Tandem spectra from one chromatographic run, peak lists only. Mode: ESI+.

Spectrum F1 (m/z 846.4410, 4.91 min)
Mass,Abund
69.0337,39
107.0855,41
119.0856,999
120.0889,97
129.0546,30
135.0805,296
281.1374,39
415.2113,114

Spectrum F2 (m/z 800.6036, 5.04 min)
Mass,Abund
337.2520,273
338.2554,84
339.2679,123
355.2631,801
356.2664,217
357.2786,999
373.2736,529
374.2771,130
408.3110,410
409.3141,122

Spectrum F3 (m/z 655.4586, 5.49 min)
Mass,Abund
335.1660,199
336.1675,46
337.1819,999
338.1848,242
339.1848,32
353.1753,37
355.1929,662
356.1961,163
373.2033,59
378.2091,32

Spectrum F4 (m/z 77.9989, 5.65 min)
Mass,Abund
52.0187,999
53.0027,49
55.0184,54
63.9981,77
72.9373,157

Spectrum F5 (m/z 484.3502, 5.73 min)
Mass,Abund
85.0761,90
89.0605,26
321.2404,28
321.2759,649
322.2787,149
484.3518,999

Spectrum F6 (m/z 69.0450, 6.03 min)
Mass,Abund
55.0421,10
69.0450,999

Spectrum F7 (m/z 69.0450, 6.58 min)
Mass,Abund
55.0421,8
69.0450,999

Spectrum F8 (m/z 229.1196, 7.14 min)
Mass,Abund
106.0401,238
147.0685,542
147.0808,163
148.0889,109
149.0821,109
165.0087,134
187.0982,370
188.1085,999
189.1136,159
229.1233,181

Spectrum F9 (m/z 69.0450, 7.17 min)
Mass,Abund
55.0421,7
69.0450,999

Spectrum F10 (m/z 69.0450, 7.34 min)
Mass,Abund
55.0421,7
69.0450,999

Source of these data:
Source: Mus musculus
Acquired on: Q-Exactive
Preparation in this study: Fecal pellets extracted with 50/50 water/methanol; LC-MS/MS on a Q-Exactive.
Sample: cage: 4; genotype: LDLR knockout; dose: 8 weeks; material: feces; extract: 50/50 water/methanol; latitude and longitude as deposited: 32.84 N, 117.26 W; setting: On counter; medium: high-fat diet; time: collection 12; treatment: room air control
Study: Mouse Fecal Metabolites
